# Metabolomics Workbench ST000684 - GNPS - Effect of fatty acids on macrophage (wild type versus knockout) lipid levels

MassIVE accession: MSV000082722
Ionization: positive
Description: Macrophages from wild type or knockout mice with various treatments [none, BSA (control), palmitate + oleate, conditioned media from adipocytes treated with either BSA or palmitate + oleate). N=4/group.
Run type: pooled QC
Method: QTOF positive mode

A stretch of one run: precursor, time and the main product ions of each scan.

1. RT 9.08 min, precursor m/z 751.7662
{"mz_values": [59.062, 88.113, 89.116, 264.267, 646.653, 646.684, 652.680, 664.658, 685.545, 710.376, 711.380, 716.595, 734.528, 734.749, 749.356, 751.765],
 "intensity_values": [53, 362, 25, 27, 157, 17, 14, 62, 31, 67, 59, 14, 17, 17, 14, 999]}

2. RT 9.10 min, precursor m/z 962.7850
{"mz_values": [309.222, 339.290, 599.502, 601.522, 623.509, 625.519, 645.489, 647.504, 927.744, 962.775],
 "intensity_values": [20, 22, 38, 379, 39, 135, 44, 24, 474, 999]}

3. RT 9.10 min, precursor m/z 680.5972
{"mz_values": [367.336, 369.350, 439.200, 495.265, 551.324, 607.390, 645.560, 662.674, 663.454, 680.591],
 "intensity_values": [112, 521, 40, 181, 207, 235, 274, 46, 999, 240]}

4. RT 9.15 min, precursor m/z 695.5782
{"mz_values": [147.115, 161.133, 309.241, 327.241, 369.353, 580.539, 695.586],
 "intensity_values": [10, 14, 31, 63, 324, 258, 999]}

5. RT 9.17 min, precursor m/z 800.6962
{"mz_values": [88.112, 142.935, 149.018, 184.071, 262.143, 264.268, 312.262, 337.238, 391.289, 392.285, 393.296, 477.402, 503.410, 575.503, 597.503, 640.633, 680.616, 680.636, 696.603, 715.588, 740.634, 742.588, 742.625, 747.572, 782.726, 782.770, 783.613, 783.660],
 "intensity_values": [884, 118, 234, 320, 107, 107, 117, 91, 294, 522, 278, 108, 111, 158, 121, 417, 301, 108, 174, 983, 337, 270, 90, 180, 999, 254, 138, 138]}

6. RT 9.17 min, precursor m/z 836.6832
{"mz_values": [491.407, 515.417, 517.422, 521.461, 523.472, 535.434, 537.449, 539.402, 541.424, 549.486, 551.505, 563.467, 565.483, 577.493, 577.521, 591.497, 595.466, 597.481, 599.514, 619.522, 621.496, 623.510, 801.682, 819.706],
 "intensity_values": [100, 39, 94, 55, 753, 36, 465, 40, 39, 281, 40, 999, 192, 30, 142, 714, 53, 73, 42, 71, 46, 33, 33, 401]}

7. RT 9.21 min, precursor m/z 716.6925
{"mz_values": [59.063, 601.522, 699.593, 711.570, 716.691],
 "intensity_values": [182, 6, 9, 9, 999]}

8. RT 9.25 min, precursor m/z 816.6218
{"mz_values": [337.237, 696.584, 756.605, 757.602],
 "intensity_values": [78, 196, 999, 35]}

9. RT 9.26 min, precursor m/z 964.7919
{"mz_values": [575.501, 601.517, 603.531, 627.530, 647.501, 649.522, 686.436, 687.564, 929.758, 946.779, 964.784],
 "intensity_values": [26, 137, 233, 61, 38, 21, 22, 24, 544, 17, 999]}

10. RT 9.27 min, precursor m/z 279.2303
{"mz_values": [121.028, 149.023, 205.086],
 "intensity_values": [100, 999, 103]}

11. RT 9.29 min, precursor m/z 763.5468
{"mz_values": [263.236, 463.377, 464.382, 465.395, 466.398, 467.410, 468.413, 489.396, 490.397, 491.411, 492.413, 517.426, 518.427, 519.440, 520.446, 545.461, 546.462, 548.477, 573.489, 574.494, 575.501, 576.507, 601.523, 602.522, 681.626, 728.627, 746.638, 763.556],
 "intensity_values": [40, 401, 536, 673, 999, 242, 366, 173, 335, 129, 276, 147, 323, 55, 122, 141, 442, 133, 114, 416, 86, 328, 171, 712, 126, 97, 425, 123]}

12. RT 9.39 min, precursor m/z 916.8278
{"mz_values": [577.520, 578.522, 579.526, 597.487, 599.503, 601.519, 603.534, 617.506, 619.524, 625.517, 863.752, 881.760, 899.760],
 "intensity_values": [46, 34, 32, 72, 110, 60, 111, 67, 32, 35, 43, 999, 48]}

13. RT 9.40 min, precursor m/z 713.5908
{"mz_values": [439.378, 440.382, 467.411, 468.413, 495.441, 496.445, 523.473, 524.475],
 "intensity_values": [274, 531, 226, 559, 429, 999, 56, 183]}

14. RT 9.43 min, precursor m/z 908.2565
{"mz_values": [88.112, 221.089, 281.050, 337.281, 355.072, 356.067, 429.092, 431.090, 573.485, 577.522, 587.470, 589.500, 597.488, 599.502, 601.520, 611.483, 621.482, 623.503, 625.517, 626.514, 649.508, 649.532, 804.491, 813.380, 873.700, 873.737, 891.712, 908.262],
 "intensity_values": [23, 16, 28, 18, 48, 36, 78, 50, 24, 16, 32, 24, 305, 160, 74, 20, 22, 22, 59, 28, 21, 22, 17, 19, 28, 34, 172, 999]}

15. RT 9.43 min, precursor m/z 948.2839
{"mz_values": [59.062, 863.666, 881.521, 919.742, 931.765, 948.290],
 "intensity_values": [38, 43, 41, 82, 52, 999]}

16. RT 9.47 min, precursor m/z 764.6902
{"mz_values": [102.127, 465.390, 467.408, 491.406, 493.424, 519.438, 521.454, 547.471, 575.501, 577.514, 579.531, 747.653],
 "intensity_values": [143, 492, 147, 39, 999, 419, 516, 804, 244, 31, 394, 68]}

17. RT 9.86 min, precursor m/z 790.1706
{"mz_values": [184.071, 239.245, 489.386, 490.489, 491.400, 493.430, 495.426, 495.445, 517.429, 519.442, 521.454, 523.474, 534.512, 545.453, 549.483, 549.507, 551.505, 577.505, 577.551, 601.509, 603.524, 605.546, 731.497, 755.733, 772.750, 773.711, 773.758, 773.778],
 "intensity_values": [35, 72, 63, 109, 92, 222, 46, 35, 340, 107, 47, 143, 36, 73, 108, 37, 999, 131, 37, 89, 89, 344, 56, 57, 43, 43, 108, 43]}

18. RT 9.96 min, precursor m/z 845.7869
{"mz_values": [261.221, 262.224, 263.236, 285.242, 522.461, 545.458, 546.460, 547.471, 548.474, 549.487, 550.491, 571.473, 572.476, 573.488, 574.491, 575.504, 576.508, 599.504, 600.507, 601.519, 602.522, 810.708, 828.716, 843.044],
 "intensity_values": [78, 39, 57, 34, 31, 242, 424, 740, 999, 406, 630, 221, 443, 327, 604, 92, 191, 501, 907, 85, 193, 169, 909, 52]}

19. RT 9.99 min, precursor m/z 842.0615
{"mz_values": [88.114, 233.195, 313.262, 495.442, 509.468, 521.465, 523.466, 543.424, 543.444, 545.458, 547.472, 547.494, 559.468, 569.464, 575.513, 577.538, 597.483, 599.523, 601.534, 603.515, 603.536, 603.568, 627.520, 774.676, 824.612, 825.683, 825.713, 840.044],
 "intensity_values": [233, 493, 121, 137, 247, 468, 522, 127, 350, 538, 475, 208, 129, 642, 999, 262, 184, 268, 151, 218, 264, 134, 274, 152, 294, 157, 387, 158]}

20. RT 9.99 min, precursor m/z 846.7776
{"mz_values": [243.209, 261.221, 262.225, 263.234, 313.273, 545.455, 546.459, 547.468, 548.477, 549.483, 550.493, 551.496, 571.470, 572.476, 573.483, 574.490, 575.498, 576.510, 577.512, 599.500, 600.508, 601.513, 602.525, 603.527, 605.542, 811.708, 829.721, 844.044],
 "intensity_values": [34, 79, 62, 45, 43, 115, 317, 559, 706, 999, 813, 840, 136, 457, 710, 358, 609, 174, 227, 118, 444, 683, 111, 169, 51, 205, 990, 46]}

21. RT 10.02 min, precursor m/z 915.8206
{"mz_values": [88.113, 578.521, 602.524, 603.536, 604.540, 606.554, 616.504, 898.758],
 "intensity_values": [61, 32, 54, 513, 999, 60, 53, 310]}

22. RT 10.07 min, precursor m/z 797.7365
{"mz_values": [495.441, 496.442, 497.447, 498.449, 521.457, 522.459, 523.465, 524.469, 525.475, 526.480, 549.490, 550.492, 551.496, 552.498, 553.510, 554.510, 578.523, 579.527, 580.528, 608.562, 780.699, 797.735],
 "intensity_values": [35, 114, 156, 116, 25, 93, 212, 187, 60, 50, 10, 59, 118, 111, 16, 9, 45, 123, 134, 12, 14, 999]}

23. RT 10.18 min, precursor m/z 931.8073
{"mz_values": [74.099, 88.114, 102.094, 102.128, 103.086, 103.130, 913.883, 914.722, 914.762],
 "intensity_values": [59, 45, 45, 999, 48, 135, 57, 36, 126]}

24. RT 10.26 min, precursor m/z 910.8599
{"mz_values": [203.178, 262.252, 264.268, 269.225, 287.236, 327.289, 337.274, 339.290, 563.502, 577.517, 587.505, 589.520, 591.531, 601.520, 611.504, 612.607, 613.519, 623.502, 625.517, 630.617, 637.522, 651.535, 828.720, 875.750, 892.849, 893.763],
 "intensity_values": [42, 78, 45, 49, 74, 47, 40, 46, 145, 176, 36, 999, 175, 57, 243, 149, 210, 241, 167, 78, 129, 55, 69, 34, 931, 446]}

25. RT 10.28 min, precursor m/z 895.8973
{"mz_values": [88.112, 89.116, 239.236, 551.503, 561.495, 575.504, 577.518, 577.536, 578.527, 579.527, 592.838, 593.832, 594.836, 597.477, 598.484, 599.498, 601.490, 601.533, 608.860, 609.864, 621.528, 623.504, 827.711, 829.700, 860.719, 878.745, 878.776, 879.744],
 "intensity_values": [483, 147, 46, 999, 60, 238, 94, 76, 83, 48, 44, 49, 51, 98, 49, 151, 42, 73, 47, 45, 50, 467, 290, 55, 53, 46, 84, 263]}

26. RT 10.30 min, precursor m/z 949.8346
{"mz_values": [311.236, 339.289, 601.520, 602.524, 603.536, 604.539, 625.521, 626.524, 627.535, 628.538, 647.505, 648.505, 649.520, 650.523, 651.536, 652.540, 676.540, 914.769, 932.782, 946.767],
 "intensity_values": [58, 59, 138, 233, 631, 999, 39, 78, 77, 140, 41, 109, 191, 410, 56, 129, 44, 30, 363, 31]}

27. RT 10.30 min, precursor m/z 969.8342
{"mz_values": [88.112, 89.071, 89.115, 577.520, 578.524, 601.517, 603.538, 903.743, 910.773, 952.686, 952.800],
 "intensity_values": [999, 42, 100, 95, 91, 34, 36, 115, 39, 56, 44]}

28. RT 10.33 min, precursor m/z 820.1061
{"mz_values": [245.229, 313.270, 520.569, 521.422, 521.456, 523.470, 523.501, 547.467, 549.470, 549.495, 551.522, 574.486, 575.500, 577.524, 603.526, 603.565, 784.806, 785.670, 801.806, 802.808, 803.704],
 "intensity_values": [60, 68, 44, 98, 671, 706, 159, 689, 34, 638, 45, 34, 999, 160, 45, 211, 53, 80, 81, 108, 108]}

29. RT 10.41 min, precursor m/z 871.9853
{"mz_values": [263.236, 551.500, 571.470, 573.489, 574.492, 575.503, 576.500, 577.524, 598.494, 599.501, 601.520, 601.539, 837.727, 854.738, 855.751],
 "intensity_values": [35, 146, 31, 321, 85, 999, 39, 254, 74, 749, 127, 54, 32, 48, 321]}

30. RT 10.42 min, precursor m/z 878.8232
{"mz_values": [575.504, 576.506, 577.511, 578.516, 579.523, 580.529, 581.531, 601.523, 602.521, 603.525, 604.530, 605.533, 606.548, 607.547, 843.762, 861.771],
 "intensity_values": [65, 276, 635, 970, 999, 745, 449, 45, 230, 591, 895, 637, 68, 45, 44, 313]}

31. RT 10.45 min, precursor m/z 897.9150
{"mz_values": [264.266, 265.274, 287.236, 313.272, 339.291, 551.497, 563.508, 575.505, 576.504, 577.517, 579.526, 597.488, 598.499, 598.578, 599.500, 600.502, 600.623, 601.517, 602.534, 603.537, 616.629, 625.515, 625.552, 862.760, 863.734, 880.738, 881.737, 881.777],
 "intensity_values": [185, 128, 217, 183, 137, 566, 174, 290, 338, 999, 222, 204, 231, 238, 820, 657, 210, 921, 156, 296, 262, 381, 167, 187, 122, 639, 264, 439]}

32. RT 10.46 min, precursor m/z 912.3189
{"mz_values": [203.178, 264.268, 269.226, 287.235, 565.521, 589.519, 591.535, 599.507, 603.535, 607.855, 608.859, 609.865, 610.871, 611.503, 611.877, 612.891, 613.519, 614.621, 615.536, 625.517, 627.532, 630.620, 639.534, 894.866, 895.769, 912.317],
 "intensity_values": [31, 113, 38, 64, 45, 41, 615, 32, 30, 106, 121, 120, 82, 34, 53, 31, 154, 180, 32, 167, 37, 37, 39, 999, 199, 472]}

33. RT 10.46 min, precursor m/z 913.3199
{"mz_values": [264.266, 265.272, 287.237, 591.534, 592.538, 608.860, 609.867, 610.872, 611.876, 612.887, 613.516, 613.891, 614.521, 614.619, 615.626, 625.522, 626.524, 640.536, 894.855, 895.868, 896.779, 913.322],
 "intensity_values": [114, 42, 42, 274, 419, 218, 276, 232, 178, 91, 48, 41, 91, 61, 106, 47, 103, 34, 179, 931, 139, 999]}

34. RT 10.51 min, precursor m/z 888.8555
{"mz_values": [263.237, 575.505, 577.520, 587.505, 589.519, 591.534, 601.520, 603.535, 615.537, 617.552, 853.766, 871.778],
 "intensity_values": [41, 177, 70, 104, 999, 832, 859, 408, 251, 33, 40, 231]}

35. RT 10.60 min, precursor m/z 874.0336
{"mz_values": [573.487, 574.485, 575.501, 576.505, 577.519, 578.522, 599.501, 600.505, 601.518, 602.515, 603.534, 856.751, 857.756],
 "intensity_values": [38, 57, 999, 197, 808, 32, 65, 122, 960, 48, 95, 91, 138]}

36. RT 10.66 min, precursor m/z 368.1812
{"mz_values": [88.114, 89.114, 89.120, 90.122, 101.062, 133.103, 160.117, 161.135, 233.240, 248.250, 281.152, 350.203],
 "intensity_values": [999, 274, 249, 161, 57, 65, 36, 143, 129, 44, 142, 53]}

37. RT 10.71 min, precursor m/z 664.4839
{"mz_values": [161.133, 367.345, 369.350, 439.200, 440.221, 496.274, 552.327, 608.382, 608.405, 629.542, 647.577, 647.675],
 "intensity_values": [69, 43, 999, 94, 43, 162, 52, 110, 66, 60, 97, 65]}

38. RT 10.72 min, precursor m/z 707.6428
{"mz_values": [59.062, 369.343, 369.363, 589.835, 672.591, 690.717, 707.647],
 "intensity_values": [169, 18, 12, 15, 33, 75, 999]}

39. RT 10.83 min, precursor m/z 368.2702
{"mz_values": [88.113, 89.115, 90.117, 368.270],
 "intensity_values": [999, 516, 65, 444]}

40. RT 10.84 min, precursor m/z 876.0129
{"mz_values": [575.503, 576.508, 577.519, 578.525, 579.531, 601.524, 602.523, 603.537, 604.537, 858.769, 859.788],
 "intensity_values": [340, 503, 999, 485, 55, 195, 568, 517, 52, 105, 44]}

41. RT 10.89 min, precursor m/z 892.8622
{"mz_values": [565.518, 577.520, 579.537, 591.536, 593.551, 605.552, 607.564, 619.567, 875.813],
 "intensity_values": [42, 190, 109, 999, 934, 852, 64, 335, 32]}

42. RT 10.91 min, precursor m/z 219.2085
{"mz_values": [54.988, 79.060, 91.053, 98.976, 99.980, 105.068, 107.085, 117.957, 121.100, 131.079, 133.098, 158.995, 159.032, 161.137, 163.146, 177.981, 203.143],
 "intensity_values": [38, 42, 52, 999, 31, 64, 64, 34, 47, 67, 87, 135, 484, 40, 60, 62, 131]}

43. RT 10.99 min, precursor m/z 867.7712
{"mz_values": [579.535, 580.539],
 "intensity_values": [511, 999]}

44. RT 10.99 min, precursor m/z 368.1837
{"mz_values": [88.113, 89.116, 90.118],
 "intensity_values": [999, 460, 65]}

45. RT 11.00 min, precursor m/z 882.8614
{"mz_values": [552.506, 553.506, 579.536, 580.540, 581.543, 607.565, 608.571, 609.575],
 "intensity_values": [64, 61, 300, 953, 999, 154, 540, 646]}

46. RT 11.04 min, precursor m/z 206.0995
{"mz_values": [88.114, 104.992, 105.955, 119.028, 121.031, 122.034, 125.061, 147.086, 149.021, 150.025, 163.971, 164.956, 171.972, 189.066, 206.100],
 "intensity_values": [35, 94, 180, 286, 172, 61, 82, 67, 549, 999, 71, 613, 48, 76, 212]}

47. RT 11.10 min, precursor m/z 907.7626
{"mz_values": [577.525, 578.521, 605.551, 606.555, 607.569, 608.571, 633.582, 634.588],
 "intensity_values": [58, 91, 456, 999, 287, 600, 75, 167]}

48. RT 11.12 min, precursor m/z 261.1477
{"mz_values": [98.975, 99.975, 99.981, 140.003, 141.002, 141.010, 142.038, 158.995, 159.002, 159.025, 159.931, 160.033, 200.061, 200.979, 201.025, 202.124, 242.923, 242.973],
 "intensity_values": [999, 32, 97, 153, 479, 77, 154, 41, 122, 183, 122, 408, 182, 137, 46, 183, 101, 101]}

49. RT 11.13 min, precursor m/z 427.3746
{"mz_values": [83.087, 88.112, 105.027, 105.032, 121.107, 135.114, 139.110, 149.019, 149.092, 165.092, 185.115, 205.124, 217.140, 219.139, 237.129, 315.256, 369.351, 371.302, 383.172],
 "intensity_values": [99, 338, 295, 74, 79, 126, 85, 88, 44, 999, 725, 206, 212, 213, 55, 320, 485, 139, 141]}

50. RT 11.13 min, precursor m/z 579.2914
{"mz_values": [301.141, 579.294],
 "intensity_values": [999, 147]}

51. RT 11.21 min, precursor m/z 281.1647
{"mz_values": [121.029, 122.032, 149.023, 150.026, 151.028, 206.091, 207.092, 281.164],
 "intensity_values": [38, 36, 457, 747, 999, 69, 186, 239]}
